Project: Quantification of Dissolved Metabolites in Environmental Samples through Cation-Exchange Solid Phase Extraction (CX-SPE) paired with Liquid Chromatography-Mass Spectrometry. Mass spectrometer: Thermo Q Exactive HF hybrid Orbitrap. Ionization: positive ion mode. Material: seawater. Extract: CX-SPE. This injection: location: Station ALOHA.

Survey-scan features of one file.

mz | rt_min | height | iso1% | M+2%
225.061 | 0.06 | 1.0e5 | - | -
111.117 | 0.06 | 7.5e4 | - | -
137.132 | 0.06 | 6.3e4 | - | -
299.079 | 0.06 | 4.7e4 | - | -
115.112 | 0.08 | 1.4e5 | - | -
97.102 | 0.08 | 1.3e5 | - | -
99.045 | 0.08 | 1.3e5 | - | -
208.043 | 0.08 | 1.3e5 | - | -
79.055 | 0.08 | 1.2e5 | - | -
93.070 | 0.08 | 1.1e5 | - | -
60.053 | 0.08 | 1.1e5 | - | -
159.138 | 0.08 | 1.0e5 | - | -
285.279 | 0.08 | 1.0e5 | - | -
399.347 | 0.08 | 1.0e5 | - | -
515.413 | 0.08 | 9.3e4 | - | -
111.081 | 0.08 | 8.3e4 | - | -
239.237 | 0.08 | 8.3e4 | - | -
153.127 | 0.08 | 8.3e4 | - | -
228.105 | 0.08 | 7.7e4 | - | -
117.091 | 0.08 | 7.3e4 | - | -
159.027 | 0.08 | 6.9e4 | - | -
230.085 | 0.08 | 6.6e4 | - | -
121.032 | 0.08 | 6.2e4 | - | -
139.112 | 0.08 | 6.2e4 | - | -
228.233 | 0.08 | 6.0e4 | - | -
113.096 | 0.08 | 5.7e4 | - | -
148.039 | 0.08 | 5.7e4 | - | -
115.039 | 0.08 | 5.7e4 | - | -
104.050 | 0.08 | 5.1e4 | - | -
133.065 | 0.08 | 4.8e4 | - | -
143.143 | 0.08 | 4.7e4 | - | -
184.043 | 0.08 | 4.6e4 | - | -
445.120 | 0.08 | 4.4e4 | - | -
235.170 | 0.08 | 4.4e4 | - | -
137.095 | 0.08 | 4.0e4 | - | -
171.138 | 0.08 | 3.9e4 | - | -
94.041 | 0.08 | 3.9e4 | - | -
169.122 | 0.08 | 3.4e4 | - | -
163.039 | 0.08 | 3.0e4 | - | -
102.933 | 0.08 | 2.9e4 | - | -
153.055 | 0.08 | 2.6e4 | - | -
115.076 | 0.09 | 1.3e5 | - | -
138.066 | 0.09 | 1.0e5 | - | -
214.906 | 0.09 | 7.6e4 | - | -
213.278 | 0.09 | 7.0e4 | - | -
226.054 | 0.09 | 5.9e4 | - | -
116.053 | 0.09 | 4.0e4 | - | -
108.056 | 0.09 | 4.0e4 | - | -
135.044 | 0.09 | 2.9e4 | - | -
71.061 | 0.11 | 1.0e5 | - | -
102.055 | 0.13 | 1.3e5 | - | -
89.035 | 0.13 | 9.8e4 | - | -
98.061 | 0.13 | 9.4e4 | - | -
116.071 | 0.13 | 8.1e4 | - | -
127.050 | 0.13 | 6.7e4 | - | -
128.107 | 0.13 | 6.4e4 | - | -
128.071 | 0.13 | 4.1e4 | - | -
127.062 | 0.13 | 3.3e4 | - | -
339.264 | 0.14 | 1.3e5 | - | -
380.174 | 0.14 | 1.2e5 | - | -
381.239 | 0.14 | 9.1e4 | - | -
102.067 | 0.14 | 7.5e4 | - | -
122.071 | 0.14 | 7.3e4 | - | -
294.010 | 0.14 | 6.0e4 | - | -
336.326 | 0.14 | 4.1e4 | - | -
124.040 | 0.14 | 3.7e4 | - | -
406.189 | 0.14 | 2.8e4 | - | -
284.197 | 0.16 | 1.1e5 | - | -
460.270 | 0.16 | 1.1e5 | - | -
336.148 | 0.16 | 1.1e5 | - | -
394.190 | 0.16 | 6.2e4 | - | -
398.265 | 0.16 | 5.8e4 | - | -
358.234 | 0.16 | 5.1e4 | - | -
122.060 | 0.16 | 4.8e4 | - | -
151.098 | 0.16 | 4.1e4 | - | -
396.169 | 0.16 | 3.9e4 | - | -
373.995 | 0.16 | 3.8e4 | - | -
121.029 | 0.16 | 3.0e4 | - | -
245.096 | 0.16 | 2.8e4 | - | -
394.234 | 0.18 | 7.3e4 | - | -
398.126 | 0.18 | 7.0e4 | - | -
288.207 | 0.18 | 5.4e4 | - | -
316.176 | 0.18 | 4.6e4 | - | -
532.440 | 0.18 | 4.5e4 | - | -
449.265 | 0.18 | 4.5e4 | - | -
364.212 | 0.18 | 3.7e4 | - | -
383.134 | 0.18 | 3.6e4 | - | -
227.139 | 0.18 | 3.3e4 | - | -
371.229 | 0.18 | 3.1e4 | - | -
252.123 | 0.18 | 3.1e4 | - | -
297.192 | 0.18 | 2.7e4 | - | -
337.184 | 0.18 | 2.6e4 | - | -
322.166 | 0.18 | 2.1e4 | - | -
75.996 | 0.20 | 3.6e4 | - | -
329.280 | 0.20 | 3.4e4 | - | -
136.076 | 0.20 | 3.1e4 | - | -
212.900 | 0.20 | 2.9e4 | - | -
281.150 | 0.20 | 2.4e4 | - | -
163.075 | 0.20 | 2.1e4 | - | -
286.213 | 0.20 | 2.0e4 | - | -
308.197 | 0.20 | 1.9e4 | - | -
213.094 | 0.21 | 1.3e5 | - | -
89.108 | 0.21 | 1.2e5 | - | -
323.057 | 0.21 | 3.7e4 | - | -
167.118 | 0.21 | 1.9e4 | - | -
329.171 | 0.21 | 1.9e4 | - | -
136.971 | 0.24 | 6.5e4 | - | -
91.051 | 0.24 | 6.4e4 | - | -
252.138 | 0.24 | 3.9e4 | - | -
304.248 | 0.24 | 2.6e4 | - | -
138.969 | 0.26 | 7.7e4 | - | -
449.338 | 0.26 | 4.2e4 | - | -
144.928 | 0.26 | 3.9e4 | - | -
512.504 | 0.26 | 2.7e4 | - | -
445.383 | 0.28 | 4.5e4 | - | -
150.103 | 0.29 | 4.4e4 | - | -
298.176 | 0.29 | 2.9e4 | - | -
150.113 | 0.29 | 2.4e4 | - | -
289.176 | 0.29 | 1.8e4 | - | -
90.011 | 0.31 | 3.6e4 | - | -
130.065 | 0.31 | 3.5e4 | - | -
209.013 | 0.31 | 2.2e4 | - | -
180.113 | 0.31 | 1.8e4 | - | -
78.956 | 0.32 | 3.1e4 | - | -
258.243 | 0.32 | 1.9e4 | - | -
101.035 | 0.32 | 1.6e4 | - | -
149.117 | 0.34 | 4.8e4 | - | -
156.077 | 0.34 | 4.2e4 | - | -
126.078 | 0.34 | 3.5e4 | - | -
156.102 | 0.34 | 2.5e4 | - | -
397.166 | 0.34 | 1.9e4 | - | -
164.136 | 0.34 | 1.9e4 | - | -
244.118 | 0.34 | 1.8e4 | - | -
390.238 | 0.34 | 1.7e4 | - | -
62.982 | 0.36 | 1.3e5 | - | -
119.069 | 0.36 | 1.3e5 | - | -
96.056 | 0.36 | 7.5e4 | - | -
108.081 | 0.36 | 6.0e4 | - | -
112.062 | 0.36 | 6.0e4 | - | -
134.097 | 0.36 | 5.0e4 | - | -
148.112 | 0.36 | 4.6e4 | - | -
158.097 | 0.36 | 4.4e4 | - | -
140.143 | 0.36 | 3.5e4 | - | -
220.170 | 0.36 | 2.8e4 | - | -
95.050 | 0.36 | 2.6e4 | - | -
416.021 | 0.36 | 2.5e4 | - | -
191.129 | 0.36 | 2.4e4 | - | -
145.134 | 0.36 | 2.0e4 | - | -
166.086 | 0.36 | 2.0e4 | - | -
144.081 | 0.37 | 5.0e4 | - | -
355.103 | 0.37 | 5.0e4 | - | -
135.102 | 0.37 | 3.9e4 | - | -
158.118 | 0.37 | 2.2e4 | - | -
227.183 | 0.37 | 2.0e4 | - | -
218.211 | 0.37 | 1.9e4 | - | -
288.290 | 0.39 | 4.3e4 | - | -
150.128 | 0.39 | 3.1e4 | - | -
71.050 | 0.39 | 2.8e4 | - | -
313.144 | 0.39 | 2.8e4 | - | -
227.434 | 0.39 | 2.5e4 | - | -
233.112 | 0.39 | 2.4e4 | - | -
314.018 | 0.39 | 2.0e4 | - | -
108.056 | 0.39 | 1.9e4 | - | -
223.977 | 0.40 | 4.9e4 | - | -
101.060 | 0.40 | 2.8e4 | - | -
136.112 | 0.40 | 2.8e4 | - | -
410.184 | 0.40 | 2.3e4 | - | -
406.057 | 0.42 | 2.0e4 | - | -
132.056 | 0.42 | 1.9e4 | - | -
101.079 | 0.43 | 3.4e4 | - | -
145.986 | 0.43 | 2.2e4 | - | -
308.197 | 0.43 | 1.8e4 | - | -
294.134 | 0.43 | 1.7e4 | - | -
165.102 | 0.45 | 4.9e4 | - | -
185.129 | 0.45 | 1.9e4 | - | -
110.080 | 0.47 | 2.6e4 | - | -
170.129 | 0.47 | 1.9e4 | - | -
252.025 | 0.47 | 1.8e4 | - | -
79.042 | 0.48 | 3.5e4 | - | -
288.145 | 0.48 | 1.8e4 | - | -
119.086 | 0.48 | 1.7e4 | - | -
213.094 | 0.50 | 1.2e5 | - | -
343.296 | 0.50 | 5.3e4 | - | -
93.034 | 0.50 | 3.0e4 | - | -
319.055 | 0.50 | 2.5e4 | - | -
88.113 | 0.51 | 1.3e5 | - | -
156.138 | 0.51 | 2.3e4 | - | -
277.155 | 0.51 | 2.1e4 | - | -
663.454 | 0.51 | 1.7e4 | - | -
231.123 | 0.51 | 1.6e4 | - | -
179.036 | 0.53 | 2.8e4 | - | -
211.295 | 0.53 | 2.4e4 | - | -
164.118 | 0.53 | 2.1e4 | - | -
105.045 | 0.55 | 1.1e5 | - | -
282.030 | 0.55 | 5.8e4 | - | -
275.278 | 0.55 | 3.4e4 | - | -
193.095 | 0.55 | 3.4e4 | - | -
180.160 | 0.55 | 3.3e4 | - | -
226.108 | 0.55 | 2.7e4 | - | -
88.022 | 0.55 | 2.4e4 | - | -
